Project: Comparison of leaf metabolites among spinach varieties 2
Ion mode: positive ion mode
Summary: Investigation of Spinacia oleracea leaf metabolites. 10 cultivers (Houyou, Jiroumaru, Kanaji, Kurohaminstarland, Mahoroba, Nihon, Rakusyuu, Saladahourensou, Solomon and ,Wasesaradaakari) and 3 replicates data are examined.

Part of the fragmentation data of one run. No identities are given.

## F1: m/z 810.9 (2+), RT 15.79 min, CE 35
ions = [(666.1, 159), (679.8, 338), (680.5, 350), (722.6, 144), (736.6, 1000), (737.5, 116), (787.9, 116), (1065.5, 105), (1164.6, 211), (1165.5, 97)]

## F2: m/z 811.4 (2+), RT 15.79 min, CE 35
ions = [(666.4, 164), (680.2, 483), (680.9, 145), (723.0, 197), (736.8, 1000), (737.5, 354), (788.4, 198), (794.1, 106), (1164.7, 107), (1165.6, 161)]

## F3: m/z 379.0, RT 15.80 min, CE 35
ions = [(310.0, 300), (311.0, 1000)]

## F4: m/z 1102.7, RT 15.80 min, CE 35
ions = [(485.3, 225), (486.3, 184), (647.3, 228), (648.4, 230), (665.3, 1000), (666.3, 687), (892.5, 125), (1044.5, 170), (1083.6, 210), (1084.6, 343)]

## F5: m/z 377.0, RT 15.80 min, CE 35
ions = [(308.2, 393), (309.0, 1000)]

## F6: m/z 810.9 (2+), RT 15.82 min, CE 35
ions = [(666.1, 176), (680.1, 795), (722.7, 200), (736.3, 1000), (737.0, 784), (788.1, 302), (793.3, 112), (1164.5, 239), (1165.5, 135), (1221.6, 119)]

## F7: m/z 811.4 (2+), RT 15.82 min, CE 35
ions = [(666.2, 129), (679.9, 203), (680.5, 423), (722.7, 90), (736.7, 1000), (737.6, 264), (788.2, 197), (794.1, 77), (1164.5, 159), (1165.5, 190)]

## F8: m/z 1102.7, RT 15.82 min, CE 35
ions = [(485.3, 226), (486.2, 192), (647.3, 302), (648.4, 184), (665.2, 1000), (666.3, 708), (892.5, 109), (1044.5, 173), (1083.6, 145), (1084.7, 317)]

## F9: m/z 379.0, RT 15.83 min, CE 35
ions = [(310.0, 300), (311.0, 1000)]

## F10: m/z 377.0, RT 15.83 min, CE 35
ions = [(308.0, 303), (309.0, 1000)]

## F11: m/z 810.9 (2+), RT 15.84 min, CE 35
ions = [(665.8, 78), (680.1, 501), (722.6, 144), (736.6, 1000), (737.5, 112), (788.1, 188), (1065.4, 74), (1164.5, 162), (1165.6, 113), (1221.6, 84)]

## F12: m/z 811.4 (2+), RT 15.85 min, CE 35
ions = [(666.6, 118), (680.2, 476), (681.0, 119), (722.8, 103), (736.7, 1000), (737.5, 243), (788.1, 100), (788.7, 163), (1164.5, 117), (1165.5, 160)]

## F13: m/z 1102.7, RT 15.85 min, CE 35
ions = [(485.3, 218), (486.3, 247), (647.3, 193), (648.4, 209), (665.3, 901), (666.4, 1000), (1043.5, 107), (1044.4, 199), (1083.9, 151), (1084.7, 357)]

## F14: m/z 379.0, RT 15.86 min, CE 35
ions = [(310.1, 381), (311.0, 1000)]

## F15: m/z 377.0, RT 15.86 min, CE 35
ions = [(308.1, 382), (309.0, 1000)]

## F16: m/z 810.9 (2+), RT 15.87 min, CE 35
ions = [(666.1, 257), (680.1, 858), (680.9, 164), (722.7, 208), (736.3, 1000), (737.1, 999), (788.1, 414), (793.7, 136), (1164.5, 283), (1165.6, 224)]

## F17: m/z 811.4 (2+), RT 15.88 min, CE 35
ions = [(666.2, 115), (680.2, 447), (681.0, 76), (722.7, 83), (736.7, 1000), (737.5, 221), (788.6, 139), (793.7, 64), (1164.6, 153), (1165.6, 116)]

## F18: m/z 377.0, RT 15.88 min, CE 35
ions = [(308.0, 286), (309.0, 1000)]

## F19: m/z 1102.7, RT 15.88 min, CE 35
ions = [(339.3, 115), (485.3, 220), (486.3, 279), (647.4, 252), (648.4, 232), (665.3, 1000), (666.3, 801), (1044.4, 281), (1083.7, 109), (1084.6, 404)]

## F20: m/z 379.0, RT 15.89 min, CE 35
ions = [(310.0, 320), (311.0, 1000)]

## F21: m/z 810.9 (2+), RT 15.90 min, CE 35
ions = [(666.1, 118), (680.1, 506), (722.7, 142), (736.6, 1000), (737.5, 80), (788.1, 179), (793.7, 84), (1065.5, 72), (1164.6, 162), (1165.6, 96)]

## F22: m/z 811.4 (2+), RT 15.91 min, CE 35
ions = [(666.2, 99), (679.9, 185), (680.5, 379), (722.8, 123), (736.7, 1000), (737.5, 234), (788.6, 145), (793.7, 114), (1164.5, 100), (1165.5, 123)]

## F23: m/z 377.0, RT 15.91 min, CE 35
ions = [(308.0, 350), (309.0, 1000)]

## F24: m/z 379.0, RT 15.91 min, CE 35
ions = [(310.1, 309), (311.0, 1000)]

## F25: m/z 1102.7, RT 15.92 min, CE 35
ions = [(485.3, 190), (486.3, 178), (607.5, 109), (647.3, 226), (648.3, 276), (665.2, 1000), (666.3, 976), (892.4, 102), (1044.5, 248), (1084.6, 379)]

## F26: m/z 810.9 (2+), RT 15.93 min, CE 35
ions = [(666.0, 181), (680.1, 823), (722.6, 251), (736.4, 1000), (737.0, 823), (788.1, 273), (793.5, 94), (1164.5, 255), (1165.5, 146), (1221.6, 124)]

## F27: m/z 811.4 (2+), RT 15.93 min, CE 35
ions = [(666.3, 149), (680.4, 652), (723.0, 162), (736.7, 1000), (737.5, 372), (788.5, 247), (802.1, 90), (1066.6, 64), (1164.6, 102), (1165.6, 204)]

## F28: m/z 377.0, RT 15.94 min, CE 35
ions = [(308.1, 354), (309.0, 1000)]

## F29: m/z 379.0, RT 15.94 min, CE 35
ions = [(310.1, 393), (311.0, 1000)]

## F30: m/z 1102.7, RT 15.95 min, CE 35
ions = [(339.1, 127), (485.2, 156), (486.2, 201), (647.4, 309), (648.4, 156), (665.3, 594), (666.3, 1000), (892.2, 228), (1044.4, 322), (1084.6, 417)]

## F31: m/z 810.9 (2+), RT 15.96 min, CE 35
ions = [(666.1, 102), (679.8, 249), (680.5, 240), (722.6, 109), (736.6, 1000), (737.4, 120), (788.2, 195), (1065.5, 80), (1164.5, 166), (1165.5, 90)]

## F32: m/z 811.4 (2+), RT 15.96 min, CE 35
ions = [(666.2, 131), (680.5, 441), (722.9, 101), (736.8, 1000), (737.5, 267), (788.4, 181), (793.6, 96), (1164.6, 88), (1165.6, 172), (1222.6, 86)]

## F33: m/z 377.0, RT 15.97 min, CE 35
ions = [(308.0, 352), (309.0, 1000)]

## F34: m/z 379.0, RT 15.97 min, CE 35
ions = [(310.1, 373), (311.0, 1000)]

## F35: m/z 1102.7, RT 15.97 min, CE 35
ions = [(485.3, 151), (486.4, 196), (607.2, 127), (647.4, 210), (648.3, 317), (665.3, 939), (666.4, 1000), (1044.4, 310), (1084.0, 162), (1084.7, 373)]

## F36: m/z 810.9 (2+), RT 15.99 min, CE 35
ions = [(666.0, 134), (680.1, 507), (722.6, 120), (736.6, 1000), (737.4, 98), (788.1, 188), (793.2, 91), (1065.5, 69), (1164.6, 165), (1165.6, 84)]

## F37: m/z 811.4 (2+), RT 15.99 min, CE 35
ions = [(666.1, 103), (680.1, 414), (680.9, 87), (722.6, 129), (736.7, 1000), (737.5, 196), (788.2, 144), (793.3, 92), (1164.5, 126), (1165.5, 128)]

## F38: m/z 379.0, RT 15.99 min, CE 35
ions = [(310.0, 289), (311.0, 1000)]

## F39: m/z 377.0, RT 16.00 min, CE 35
ions = [(308.0, 293), (309.1, 1000)]

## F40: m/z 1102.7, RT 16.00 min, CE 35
ions = [(485.4, 243), (486.4, 183), (647.3, 282), (648.4, 221), (665.3, 1000), (666.4, 852), (892.3, 149), (1044.5, 173), (1083.6, 195), (1084.5, 295)]

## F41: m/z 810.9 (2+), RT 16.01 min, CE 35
ions = [(665.9, 136), (666.6, 136), (680.2, 920), (722.7, 239), (736.4, 1000), (737.0, 836), (787.9, 198), (788.7, 174), (1164.6, 272), (1165.6, 147)]

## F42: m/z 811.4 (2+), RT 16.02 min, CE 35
ions = [(666.2, 116), (680.2, 483), (681.1, 91), (722.7, 114), (736.7, 1000), (737.5, 139), (788.2, 176), (801.7, 87), (1164.6, 150), (1165.6, 101)]

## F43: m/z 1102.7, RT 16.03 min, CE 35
ions = [(485.4, 170), (486.3, 205), (647.3, 224), (648.3, 242), (665.3, 753), (666.3, 1000), (892.4, 106), (1044.6, 212), (1084.1, 125), (1084.7, 407)]

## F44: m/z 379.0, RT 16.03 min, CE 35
ions = [(310.0, 307), (310.9, 1000)]

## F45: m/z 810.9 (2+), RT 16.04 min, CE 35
ions = [(666.1, 221), (679.9, 450), (680.5, 332), (722.7, 240), (736.3, 1000), (737.1, 712), (788.5, 145), (1065.6, 144), (1164.5, 261), (1221.6, 118)]

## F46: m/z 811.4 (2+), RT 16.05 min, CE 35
ions = [(666.2, 144), (680.0, 201), (680.6, 430), (722.8, 155), (736.5, 387), (737.1, 1000), (788.4, 248), (794.1, 81), (1164.6, 112), (1165.6, 181)]

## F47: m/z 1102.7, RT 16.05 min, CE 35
ions = [(339.2, 91), (485.4, 219), (486.3, 246), (647.2, 226), (648.4, 307), (665.2, 718), (666.3, 1000), (892.7, 117), (1044.5, 312), (1084.7, 469)]

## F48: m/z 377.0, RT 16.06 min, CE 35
ions = [(308.0, 318), (309.0, 1000)]

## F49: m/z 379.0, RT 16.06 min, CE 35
ions = [(310.0, 302), (311.0, 1000)]

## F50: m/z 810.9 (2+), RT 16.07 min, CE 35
ions = [(666.1, 154), (680.1, 531), (722.4, 82), (723.2, 82), (736.6, 1000), (737.5, 107), (788.2, 198), (793.1, 68), (1164.6, 176), (1165.5, 101)]

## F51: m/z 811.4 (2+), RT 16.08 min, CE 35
ions = [(666.6, 114), (679.9, 211), (680.6, 416), (723.0, 122), (736.7, 1000), (737.5, 204), (788.3, 180), (801.8, 74), (1164.5, 154), (1165.6, 146)]

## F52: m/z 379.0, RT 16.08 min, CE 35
ions = [(310.0, 305), (311.1, 1000)]

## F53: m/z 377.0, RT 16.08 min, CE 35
ions = [(308.0, 297), (309.1, 1000)]

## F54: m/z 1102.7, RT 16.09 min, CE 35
ions = [(485.3, 154), (486.3, 143), (647.2, 204), (648.3, 180), (665.3, 1000), (666.4, 963), (892.4, 127), (1044.5, 207), (1083.7, 141), (1084.6, 373)]

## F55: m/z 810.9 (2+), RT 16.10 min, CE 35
ions = [(666.1, 114), (679.9, 272), (680.5, 257), (722.4, 83), (736.6, 1000), (737.4, 117), (788.1, 225), (1065.5, 72), (1164.5, 158), (1165.6, 117)]

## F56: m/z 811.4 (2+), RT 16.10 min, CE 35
ions = [(666.2, 121), (679.9, 269), (680.5, 283), (722.7, 109), (736.6, 1000), (737.5, 191), (788.2, 179), (793.2, 79), (1164.5, 164), (1165.5, 129)]

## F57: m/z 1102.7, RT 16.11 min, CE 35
ions = [(485.4, 262), (486.4, 246), (647.4, 323), (648.4, 290), (665.3, 770), (666.4, 1000), (892.4, 168), (893.4, 127), (1044.5, 397), (1084.7, 456)]

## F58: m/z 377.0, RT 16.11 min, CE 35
ions = [(308.0, 302), (309.0, 1000)]

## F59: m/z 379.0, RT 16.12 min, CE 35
ions = [(310.1, 310), (311.0, 1000)]

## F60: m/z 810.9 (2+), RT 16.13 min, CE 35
ions = [(665.8, 145), (680.1, 739), (722.7, 164), (736.4, 1000), (737.0, 658), (788.2, 324), (1065.6, 132), (1164.6, 304), (1165.6, 119), (1221.6, 126)]

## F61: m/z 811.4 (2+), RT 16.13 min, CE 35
ions = [(666.2, 106), (680.3, 518), (681.1, 104), (723.1, 125), (736.7, 1000), (737.5, 340), (788.3, 161), (793.6, 130), (1164.5, 99), (1165.5, 193)]

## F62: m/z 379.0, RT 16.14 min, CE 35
ions = [(310.1, 397), (311.0, 1000)]

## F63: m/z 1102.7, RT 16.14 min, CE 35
ions = [(485.3, 182), (486.4, 201), (647.2, 309), (648.2, 326), (665.3, 898), (666.3, 1000), (1043.5, 110), (1044.5, 274), (1083.6, 138), (1084.5, 338)]

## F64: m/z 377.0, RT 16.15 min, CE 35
ions = [(308.0, 307), (309.0, 1000)]

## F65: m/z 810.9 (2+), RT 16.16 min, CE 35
ions = [(666.1, 229), (679.8, 457), (680.4, 359), (736.3, 1000), (737.0, 750), (787.9, 135), (788.6, 163), (1065.5, 121), (1164.5, 247), (1165.5, 131)]

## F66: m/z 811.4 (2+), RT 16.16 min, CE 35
ions = [(666.7, 144), (680.2, 402), (681.0, 168), (736.8, 1000), (737.6, 264), (788.4, 221), (793.6, 79), (1164.5, 83), (1165.6, 220), (1222.7, 84)]

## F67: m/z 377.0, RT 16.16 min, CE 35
ions = [(308.0, 310), (309.0, 1000)]

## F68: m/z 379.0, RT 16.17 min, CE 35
ions = [(310.0, 319), (311.0, 1000)]

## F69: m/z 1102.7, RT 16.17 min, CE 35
ions = [(485.3, 162), (486.3, 163), (608.5, 94), (647.2, 227), (648.3, 270), (665.3, 783), (666.3, 1000), (1044.5, 225), (1084.0, 111), (1084.7, 311)]

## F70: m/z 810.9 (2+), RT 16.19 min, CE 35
ions = [(666.1, 152), (679.8, 338), (680.6, 255), (722.4, 85), (736.6, 1000), (737.5, 113), (787.9, 107), (1164.5, 175), (1165.5, 95), (1221.5, 90)]

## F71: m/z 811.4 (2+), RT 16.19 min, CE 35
ions = [(666.7, 107), (680.2, 492), (681.0, 107), (722.7, 126), (736.6, 1000), (737.5, 204), (787.9, 93), (788.5, 177), (1164.5, 163), (1165.5, 137)]

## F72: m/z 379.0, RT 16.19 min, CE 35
ions = [(310.1, 277), (311.0, 1000)]

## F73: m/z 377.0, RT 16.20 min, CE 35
ions = [(308.1, 391), (309.0, 1000)]

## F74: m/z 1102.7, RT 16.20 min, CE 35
ions = [(485.3, 172), (486.2, 159), (647.4, 260), (648.4, 283), (665.3, 862), (666.3, 1000), (892.4, 148), (893.4, 138), (1044.4, 299), (1084.6, 538)]

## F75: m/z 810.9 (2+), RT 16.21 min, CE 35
ions = [(666.1, 116), (680.2, 581), (722.7, 122), (736.6, 1000), (737.5, 83), (788.2, 184), (1065.5, 64), (1164.5, 170), (1165.5, 100), (1221.6, 74)]

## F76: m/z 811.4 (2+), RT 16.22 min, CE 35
ions = [(666.3, 109), (680.4, 628), (722.7, 114), (736.8, 1000), (737.6, 374), (788.5, 217), (793.6, 102), (1164.5, 82), (1165.6, 172), (1222.5, 94)]

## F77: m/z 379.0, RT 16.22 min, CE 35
ions = [(310.0, 324), (311.0, 1000)]

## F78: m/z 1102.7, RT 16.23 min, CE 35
ions = [(485.3, 236), (486.3, 221), (647.3, 265), (648.3, 264), (665.3, 1000), (666.3, 883), (892.3, 122), (1044.5, 276), (1083.7, 142), (1084.7, 390)]

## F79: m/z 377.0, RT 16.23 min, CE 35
ions = [(308.0, 280), (309.0, 1000)]

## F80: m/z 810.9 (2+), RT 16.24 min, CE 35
ions = [(679.8, 277), (680.5, 307), (722.4, 93), (723.1, 77), (736.6, 1000), (737.5, 73), (787.8, 102), (788.7, 131), (1164.5, 179), (1165.5, 88)]

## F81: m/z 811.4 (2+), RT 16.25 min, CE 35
ions = [(666.5, 157), (680.2, 453), (681.1, 141), (722.8, 113), (736.7, 1000), (737.5, 248), (788.3, 168), (793.6, 103), (1164.5, 117), (1165.5, 159)]

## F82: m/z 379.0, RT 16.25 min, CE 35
ions = [(310.0, 292), (311.0, 1000)]

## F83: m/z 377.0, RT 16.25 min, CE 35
ions = [(308.1, 357), (309.0, 1000)]

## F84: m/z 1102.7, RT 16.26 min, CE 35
ions = [(485.3, 257), (486.3, 182), (607.3, 114), (647.3, 300), (648.3, 285), (665.2, 990), (666.3, 1000), (1044.5, 267), (1083.7, 152), (1084.6, 301)]

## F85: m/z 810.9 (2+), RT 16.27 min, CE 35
ions = [(665.8, 142), (666.5, 130), (680.1, 940), (722.9, 186), (736.3, 1000), (737.0, 903), (788.1, 341), (793.5, 144), (1065.5, 131), (1164.5, 240)]

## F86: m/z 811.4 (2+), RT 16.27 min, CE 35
ions = [(666.1, 116), (680.2, 586), (680.9, 127), (722.7, 127), (736.3, 386), (737.1, 1000), (788.2, 242), (1164.5, 170), (1165.6, 151), (1222.6, 80)]

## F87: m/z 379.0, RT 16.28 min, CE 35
ions = [(310.1, 375), (311.0, 1000)]

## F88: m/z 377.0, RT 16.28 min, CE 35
ions = [(307.9, 316), (308.9, 1000)]

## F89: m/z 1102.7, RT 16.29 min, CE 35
ions = [(485.2, 218), (486.3, 228), (647.3, 251), (648.4, 312), (665.3, 784), (666.3, 1000), (892.3, 161), (971.4, 120), (1044.4, 385), (1084.6, 486)]

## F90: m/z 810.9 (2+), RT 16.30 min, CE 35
ions = [(666.0, 138), (680.1, 504), (722.6, 123), (736.6, 1000), (737.5, 103), (788.0, 196), (793.5, 93), (1065.5, 60), (1164.5, 174), (1165.6, 103)]

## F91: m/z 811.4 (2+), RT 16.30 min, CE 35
ions = [(666.2, 168), (680.1, 897), (722.7, 279), (736.3, 769), (736.9, 1000), (737.5, 358), (787.9, 173), (788.8, 301), (1164.5, 239), (1165.5, 237)]

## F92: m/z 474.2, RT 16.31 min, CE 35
ions = [(162.9, 59), (261.2, 52), (262.2, 21), (295.0, 340), (324.7, 201), (326.1, 207), (327.2, 1000), (345.2, 145), (455.4, 110), (456.4, 354)]

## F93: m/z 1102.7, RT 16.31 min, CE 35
ions = [(485.3, 154), (486.3, 222), (608.4, 116), (647.3, 196), (648.4, 340), (665.3, 792), (666.4, 1000), (971.2, 108), (1044.5, 265), (1084.5, 488)]

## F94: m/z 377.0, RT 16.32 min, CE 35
ions = [(308.0, 296), (309.1, 1000)]

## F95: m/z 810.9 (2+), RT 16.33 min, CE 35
ions = [(666.2, 208), (680.1, 850), (722.4, 163), (723.1, 140), (736.4, 1000), (737.2, 883), (788.2, 433), (1164.5, 278), (1165.5, 174), (1221.6, 113)]

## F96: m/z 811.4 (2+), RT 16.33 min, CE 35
ions = [(666.5, 105), (680.1, 503), (681.0, 117), (722.7, 121), (736.6, 1000), (737.5, 257), (788.2, 242), (793.7, 100), (1164.5, 161), (1165.6, 141)]

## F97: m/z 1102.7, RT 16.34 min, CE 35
ions = [(485.4, 183), (486.2, 163), (487.2, 114), (647.3, 262), (648.4, 220), (665.3, 922), (666.4, 1000), (892.5, 167), (1044.3, 296), (1084.6, 435)]

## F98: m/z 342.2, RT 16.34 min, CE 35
ions = [(117.0, 252), (162.9, 1000), (274.1, 126), (324.2, 248), (324.9, 896)]

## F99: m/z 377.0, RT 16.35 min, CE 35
ions = [(308.1, 397), (309.0, 1000)]

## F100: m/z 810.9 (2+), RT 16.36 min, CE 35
ions = [(665.8, 169), (680.1, 828), (722.7, 254), (736.3, 1000), (737.0, 979), (788.1, 359), (793.2, 165), (1164.6, 365), (1165.6, 160), (1221.6, 129)]
